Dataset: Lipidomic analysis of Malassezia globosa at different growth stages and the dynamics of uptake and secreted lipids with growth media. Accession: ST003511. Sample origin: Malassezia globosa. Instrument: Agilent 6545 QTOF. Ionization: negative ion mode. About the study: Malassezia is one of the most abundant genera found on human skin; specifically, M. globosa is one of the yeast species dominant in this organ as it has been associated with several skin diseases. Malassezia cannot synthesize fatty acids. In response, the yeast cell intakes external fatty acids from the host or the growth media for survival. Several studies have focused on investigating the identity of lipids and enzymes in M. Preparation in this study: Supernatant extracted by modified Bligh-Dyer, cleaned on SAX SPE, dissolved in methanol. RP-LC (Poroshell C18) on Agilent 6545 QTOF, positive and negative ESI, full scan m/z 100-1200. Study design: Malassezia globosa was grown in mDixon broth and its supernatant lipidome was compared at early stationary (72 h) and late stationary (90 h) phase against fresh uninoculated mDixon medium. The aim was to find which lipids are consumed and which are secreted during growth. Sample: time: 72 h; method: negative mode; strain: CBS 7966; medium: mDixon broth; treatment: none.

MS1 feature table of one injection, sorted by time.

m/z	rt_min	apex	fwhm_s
156.014	10.82	1.7e3	2
202.002	10.83	9.6e2	3
104.000	10.83	8.7e2	7
263.036	10.83	9.7e2	5
217.034	10.84	1.1e3	6
241.057	10.85	9.2e2	3
903.213	10.86	9.4e2	5
973.216	10.87	1.5e3	3
165.041	10.87	1.5e3	4
944.208	10.87	1.2e3	4
989.216	10.87	1.0e3	4
313.079	10.88	1.6e3	4
240.060	10.88	9.7e2	4
231.011	10.90	1.2e3	5
119.025	10.90	9.5e2	13
261.042	10.92	1.1e3	3
219.010	10.92	9.5e2	3
767.175	10.94	1.3e3	4
416.323	10.94	9.4e2	4
114.936	10.96	9.7e2	4
160.009	10.97	1.1e3	7
335.012	10.97	9.2e2	12
189.023	10.98	1.0e3	6
193.012	10.98	1.0e3	9
123.902	10.99	1.9e3	6
245.030	10.99	1.3e3	3
276.019	10.99	9.8e2	1
149.004	11.00	1.4e3	3
173.028	11.02	9.5e2	5
247.024	11.04	1.8e3	10
128.999	11.05	1.3e3	5
532.317	11.07	9.6e2	3
218.031	11.10	1.4e3	14
231.012	11.12	1.1e3	4
119.025	11.12	9.2e2	8
190.019	11.12	1.5e3	4
529.320	11.14	8.9e2	8
559.329	11.15	1.2e3	5
105.017	11.16	1.5e3	6
577.487	11.17	1.1e3	4
161.004	11.17	1.0e3	7
220.013	11.17	9.6e2	1
129.003	11.17	9.2e2	3
293.180	11.18	1.3e3	2
207.010	11.18	1.3e3	4
176.020	11.18	1.2e3	3
192.014	11.19	1.1e3	10
107.025	11.19	9.2e2	13
104.021	11.20	1.0e3	14
473.311	11.20	8.8e2	15
146.012	11.23	1.7e3	9
415.325	11.23	1.1e3	1
265.149	11.23	9.5e2	2
159.020	11.24	1.1e3	2
206.014	11.25	1.6e3	2
148.007	11.29	1.1e3	4
128.002	11.29	1.1e3	12
134.894	11.29	9.0e2	13
174.024	11.30	1.5e3	7
230.015	11.30	1.1e3	14
177.001	11.31	1.2e3	4
175.021	11.31	1.9e3	14
177.016	11.31	1.8e3	4
156.013	11.31	1.4e3	9
245.028	11.31	9.1e2	5
561.330	11.31	8.8e2	2
161.024	11.33	1.0e3	3
489.316	11.34	1.5e3	36
231.014	11.34	1.1e3	5
160.009	11.36	1.2e3	1
262.039	11.36	9.5e2	9
339.328	11.36	9.0e2	6
159.021	11.38	1.0e3	7
627.501	11.38	1.2e3	4
112.007	11.40	1.4e3	2
220.013	11.40	1.0e3	2
191.016	11.40	1.7e3	12
202.999	11.41	1.1e3	10
221.008	11.41	1.1e3	5
136.863	11.42	1.2e3	5
172.830	11.43	1.5e3	15
247.023	11.44	1.7e3	5
218.014	11.46	1.1e3	4
116.025	11.46	1.1e3	6
192.015	11.47	1.2e3	4
173.028	11.47	8.7e2	3
128.998	11.48	1.4e3	9
116.929	11.49	9.9e2	6
219.029	11.51	1.3e3	6
161.005	11.51	1.1e3	10
461.310	11.52	1.1e3	6
247.025	11.53	1.3e3	21
235.023	11.55	1.3e3	6
132.923	11.55	1.3e3	3
159.025	11.56	9.7e2	4
125.900	11.56	1.5e3	10
234.027	11.57	1.3e3	4
112.006	11.57	1.1e3	3
247.061	11.57	1.0e3	8
160.009	11.58	8.9e2	7
114.936	11.60	9.3e2	4
513.328	11.61	1.3e3	13
247.023	11.62	1.5e3	4
245.029	11.63	1.0e3	3
277.037	11.64	9.0e2	7
915.600	11.65	1.4e3	5
116.928	11.66	1.0e3	11
206.014	11.68	1.2e3	7
115.921	11.69	1.8e3	2
105.017	11.69	2.0e3	4
517.325	11.69	1.2e3	3
128.001	11.70	1.1e3	4
1036.996	11.71	8.8e2	7
532.319	11.72	1.5e3	5
159.020	11.72	8.9e2	5
558.333	11.73	1.4e3	10
149.004	11.76	1.8e3	2
182.988	11.76	1.6e3	15
159.025	11.76	9.2e2	5
489.315	11.76	1.9e3	18
262.038	11.76	9.5e2	10
983.994	11.77	1.1e3	12
160.009	11.78	9.3e2	5
139.007	11.79	9.9e2	11
746.612	11.80	1.5e3	7
168.836	11.80	1.3e3	4
231.013	11.80	9.5e2	13
559.330	11.80	1.4e3	40
230.014	11.80	1.0e3	4
218.014	11.80	1.0e3	3
128.999	11.81	1.3e3	3
263.035	11.81	1.0e3	5
545.348	11.81	8.8e2	14
174.024	11.81	1.5e3	6
176.019	11.82	1.2e3	6
246.065	11.82	1.3e3	5
174.828	11.83	9.6e2	2
460.315	11.84	1.2e3	5
189.023	11.84	9.2e2	4
747.613	11.84	8.9e2	4
220.027	11.84	1.1e3	4
233.030	11.85	9.1e2	8
247.025	11.87	1.7e3	20
104.021	11.88	9.4e2	7
861.222	11.89	1.2e3	6
976.220	11.89	1.2e3	5
958.224	11.89	1.1e3	6
905.213	11.89	9.2e2	5
221.026	11.90	9.6e2	3
975.218	11.90	9.5e2	7
977.220	11.90	1.1e3	6
104.001	11.91	9.1e2	6
885.220	11.95	1.8e3	5
132.923	11.96	1.9e3	1
955.971	11.97	1.8e3	37
206.014	11.97	1.2e3	3
161.005	12.00	1.2e3	6
231.014	12.00	1.0e3	3
560.331	12.00	9.3e2	13
189.022	12.01	1.2e3	2
116.026	12.01	8.8e2	11
109.041	12.02	9.7e2	4
580.504	12.02	8.8e2	4
230.015	12.04	9.8e2	5
156.014	12.05	1.3e3	8
281.249	12.05	1.0e3	7
532.325	12.07	1.1e3	4
339.327	12.07	9.8e2	3
231.012	12.08	1.2e3	3
265.149	12.09	9.8e2	1
118.997	12.10	8.9e2	4
129.003	12.10	1.3e3	3
1018.229	12.11	1.5e3	4
417.323	12.11	1.2e3	9
165.041	12.12	2.0e3	5
1047.237	12.12	1.6e3	4
1049.237	12.12	1.1e3	4
1064.227	12.12	1.1e3	5
159.022	12.12	1.0e3	3
218.032	12.13	1.4e3	5
246.065	12.13	1.1e3	1
314.081	12.13	9.1e2	6
1048.237	12.14	1.1e3	5
220.028	12.15	1.0e3	14
223.029	12.15	1.3e3	6
429.303	12.15	9.8e2	9
201.055	12.17	9.6e2	3
293.179	12.17	1.4e3	8
107.025	12.18	9.7e2	17
297.154	12.19	9.0e2	3
231.012	12.19	1.2e3	6
174.828	12.20	1.0e3	2
983.992	12.20	9.1e2	9
159.021	12.21	9.3e2	3
170.833	12.21	1.7e3	4
112.007	12.21	1.2e3	2
219.049	12.22	1.0e3	13
274.022	12.22	8.8e2	16
128.999	12.25	1.8e3	5
168.836	12.26	1.3e3	5
